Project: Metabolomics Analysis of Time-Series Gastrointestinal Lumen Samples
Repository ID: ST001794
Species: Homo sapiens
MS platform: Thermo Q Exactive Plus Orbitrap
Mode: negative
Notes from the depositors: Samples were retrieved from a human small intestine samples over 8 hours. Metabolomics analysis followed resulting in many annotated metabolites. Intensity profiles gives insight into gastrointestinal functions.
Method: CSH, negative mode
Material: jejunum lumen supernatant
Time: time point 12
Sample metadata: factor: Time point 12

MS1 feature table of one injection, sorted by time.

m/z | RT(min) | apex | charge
210.9303 | 2.65 | 3.6e5 | -
137.0258 | 2.65 | 3.2e5 | -
118.0281 | 2.65 | 1.5e5 | -
220.0188 | 2.65 | 1.4e5 | -
215.0032 | 2.65 | 3.0e5 | -
232.9779 | 2.65 | 2.8e5 | -
212.0927 | 2.65 | 2.5e5 | -
286.9107 | 2.65 | 2.3e5 | -
234.9195 | 2.65 | 1.9e5 | -
310.9008 | 2.65 | 1.7e5 | -
288.9075 | 2.65 | 1.3e5 | -
375.2736 | 2.66 | 8.4e5 | 1
232.9234 | 2.66 | 7.8e5 | -
173.9559 | 2.66 | 3.3e5 | -
126.9995 | 2.66 | 3.1e5 | -
142.9773 | 2.66 | 2.1e5 | -
292.8904 | 2.66 | 1.9e5 | -
171.1011 | 2.66 | 1.9e5 | -
210.0582 | 2.66 | 1.8e5 | -
223.0188 | 2.66 | 1.2e5 | -
116.9269 | 2.66 | 1.2e5 | -
159.9740 | 2.66 | 1.2e5 | -
284.2662 | 2.66 | 1.1e5 | -
176.9477 | 2.67 | 4.4e5 | -
370.2423 | 2.67 | 1.8e5 | -
213.0204 | 2.67 | 1.3e5 | -
262.0197 | 2.67 | 1.3e5 | -
140.9997 | 2.68 | 8.7e5 | -
137.0259 | 2.68 | 2.9e5 | -
311.1674 | 2.68 | 1.7e5 | -
332.2689 | 2.68 | 1.7e5 | -
156.9958 | 2.68 | 1.6e5 | -
325.1828 | 2.68 | 1.4e5 | -
213.1358 | 2.68 | 1.4e5 | -
276.9417 | 2.69 | 2.5e5 | -
299.0047 | 2.69 | 2.0e5 | -
395.2640 | 2.70 | 5.7e5 | -
417.6448 | 2.70 | 5.3e5 | -
393.2909 | 2.70 | 3.2e5 | -
336.9625 | 2.70 | 3.1e5 | -
254.9598 | 2.71 | 3.6e5 | -
374.8929 | 2.71 | 1.4e5 | -
412.9856 | 2.71 | 4.8e5 | -
611.5236 | 2.71 | 3.3e5 | -
212.0958 | 2.71 | 2.7e5 | -
236.9701 | 2.71 | 1.3e5 | -
719.5619 | 2.72 | 6.5e5 | -
551.3574 | 2.72 | 4.5e5 | -
626.5423 | 2.72 | 4.1e5 | -
246.9800 | 2.72 | 1.8e5 | -
304.2098 | 2.72 | 3.7e5 | -
464.3281 | 2.72 | 1.8e5 | -
659.5229 | 2.73 | 4.7e5 | 1
139.0054 | 2.74 | 7.0e5 | -
625.5389 | 2.74 | 6.9e5 | -
358.1496 | 2.74 | 4.2e5 | -
421.2928 | 2.74 | 4.1e5 | -
378.2741 | 2.74 | 4.0e5 | -
298.1286 | 2.75 | 2.4e5 | -
351.2501 | 2.75 | 2.3e5 | -
403.2819 | 2.75 | 2.1e5 | -
137.0257 | 2.75 | 2.7e5 | -
288.9076 | 2.76 | 1.4e5 | -
212.9262 | 2.77 | 3.2e5 | -
563.2855 | 2.77 | 2.9e5 | 1
211.2261 | 2.77 | 2.3e5 | -
629.3085 | 2.77 | 1.5e5 | -
233.9228 | 2.77 | 1.4e5 | -
547.3058 | 2.78 | 7.9e5 | 1
116.3254 | 2.78 | 7.9e5 | -
116.3281 | 2.78 | 4.1e5 | -
650.3529 | 2.78 | 3.5e5 | 1
797.5766 | 2.78 | 3.1e5 | 1
523.2608 | 2.78 | 2.6e5 | -
116.5763 | 2.78 | 2.3e5 | -
116.9268 | 2.78 | 1.7e5 | -
549.2846 | 2.78 | 1.5e5 | -
220.0188 | 2.78 | 1.4e5 | -
116.5788 | 2.78 | 1.1e5 | -
208.9334 | 2.79 | 6.6e5 | -
210.9303 | 2.79 | 3.2e5 | -
286.9108 | 2.79 | 2.8e5 | -
135.0342 | 2.79 | 2.3e5 | -
374.8933 | 2.79 | 1.7e5 | -
310.9008 | 2.79 | 1.5e5 | -
218.0051 | 2.79 | 1.2e5 | -
389.2661 | 2.80 | 2.1e5 | -
393.2829 | 2.80 | 1.9e5 | -
142.9773 | 2.80 | 1.6e5 | -
481.3292 | 2.80 | 1.2e5 | -
403.2503 | 2.80 | 1.9e5 | -
357.2785 | 2.80 | 1.4e5 | -
673.3908 | 2.81 | 3.7e5 | -
137.0258 | 2.81 | 3.4e5 | -
405.2460 | 2.81 | 1.8e5 | -
256.2351 | 2.82 | 4.5e5 | -
378.2743 | 2.82 | 2.8e5 | -
421.2928 | 2.82 | 2.1e5 | -
293.1747 | 2.82 | 5.6e5 | -
363.2506 | 2.82 | 2.5e5 | -
212.0958 | 2.82 | 2.5e5 | -
663.5553 | 2.82 | 1.8e5 | -
433.2527 | 2.83 | 2.3e5 | -
505.3730 | 2.84 | 8.4e5 | 1
719.5620 | 2.84 | 6.5e5 | 1
358.1495 | 2.84 | 5.0e5 | -
637.5389 | 2.84 | 4.4e5 | 1
601.5211 | 2.84 | 3.1e5 | -
491.3571 | 2.84 | 2.4e5 | -
412.9837 | 2.84 | 2.1e5 | -
611.5235 | 2.84 | 1.3e5 | -
336.9083 | 2.84 | 1.2e5 | -
463.3268 | 2.84 | 8.7e5 | 1
505.3338 | 2.84 | 7.1e5 | -
337.2348 | 2.84 | 4.0e5 | -
393.2928 | 2.84 | 2.9e5 | -
210.0583 | 2.84 | 2.7e5 | -
449.3108 | 2.84 | 2.5e5 | -
316.1027 | 2.84 | 1.0e5 | -
506.3370 | 2.85 | 4.4e5 | -
311.1675 | 2.85 | 3.4e5 | -
443.2119 | 2.85 | 2.4e5 | -
166.0314 | 2.85 | 2.2e5 | -
433.3336 | 2.85 | 2.1e5 | -
157.0853 | 2.85 | 1.2e5 | -
297.1518 | 2.85 | 1.1e5 | -
176.9478 | 2.87 | 3.6e5 | -
156.9958 | 2.87 | 1.5e5 | -
215.0085 | 2.87 | 1.1e5 | -
292.9448 | 2.88 | 1.8e5 | -
242.1749 | 2.89 | 4.1e5 | -
212.0516 | 2.89 | 1.9e5 | -
374.8931 | 2.89 | 1.8e5 | -
310.9010 | 2.90 | 2.2e5 | -
118.9679 | 2.90 | 9.7e4 | -
286.9108 | 2.90 | 6.4e5 | -
116.9708 | 2.90 | 1.9e5 | -
295.2630 | 2.90 | 1.5e5 | -
776.5129 | 2.90 | 9.8e4 | -
280.2352 | 2.90 | 9.8e4 | -
209.9332 | 2.91 | 1.4e5 | -
144.9730 | 2.91 | 1.0e5 | -
212.0148 | 2.92 | 1.1e6 | -
210.9304 | 2.92 | 5.7e5 | -
173.9560 | 2.92 | 3.7e5 | -
155.9453 | 2.92 | 2.3e5 | -
142.9773 | 2.92 | 1.7e5 | -
156.9419 | 2.94 | 2.4e5 | -
213.0886 | 2.94 | 1.5e5 | -
355.3206 | 2.94 | 1.0e5 | -
467.3180 | 2.94 | 1.5e5 | -
364.8878 | 2.94 | 9.7e4 | -
389.2894 | 2.95 | 8.9e5 | 1
174.9522 | 2.95 | 8.7e5 | -
215.0033 | 2.95 | 4.6e5 | -
353.3046 | 2.95 | 4.0e5 | -
175.9517 | 2.95 | 1.1e5 | -
292.8903 | 2.96 | 2.6e5 | -
135.0343 | 2.96 | 1.9e5 | -
262.0200 | 2.96 | 1.7e5 | -
409.2432 | 2.97 | 1.3e5 | -
445.2199 | 2.97 | 2.9e5 | -
114.9346 | 2.97 | 1.3e5 | -
297.9965 | 2.97 | 1.2e5 | -
479.3181 | 2.98 | 4.2e5 | 1
288.9076 | 2.98 | 3.3e5 | -
232.9782 | 2.98 | 3.2e5 | -
469.2100 | 2.98 | 1.0e5 | -
234.9196 | 2.99 | 3.2e5 | -
233.9228 | 2.99 | 2.4e5 | -
370.8672 | 2.99 | 1.0e5 | -
220.0188 | 2.99 | 1.8e5 | -
212.0144 | 3.00 | 1.0e6 | -
760.5172 | 3.00 | 3.8e5 | -
305.0220 | 3.00 | 1.4e5 | -
159.9740 | 3.00 | 1.3e5 | -
287.9104 | 3.00 | 1.2e5 | -
447.2165 | 3.00 | 1.1e5 | -
297.2789 | 3.00 | 1.0e5 | -
215.0807 | 3.00 | 9.7e4 | -
391.2500 | 3.01 | 1.6e5 | -
336.9086 | 3.01 | 1.2e5 | -
218.0052 | 3.01 | 1.0e5 | -
242.1748 | 3.02 | 5.8e5 | -
470.2664 | 3.02 | 1.3e5 | -
157.1218 | 3.03 | 5.7e5 | -
439.2820 | 3.03 | 2.2e5 | -
148.1115 | 3.03 | 1.8e5 | -
782.5012 | 3.03 | 2.3e5 | 1
414.8853 | 3.03 | 1.9e5 | -
710.5333 | 3.03 | 1.3e5 | -
214.0647 | 3.03 | 1.2e5 | -
254.9598 | 3.04 | 3.6e5 | -
212.0994 | 3.04 | 2.2e5 | -
223.0188 | 3.04 | 1.6e5 | -
344.1345 | 3.04 | 1.6e5 | -
293.1746 | 3.05 | 5.8e5 | -
212.0549 | 3.05 | 3.8e5 | -
336.9627 | 3.05 | 1.2e5 | -
386.2894 | 3.05 | 1.0e6 | 1
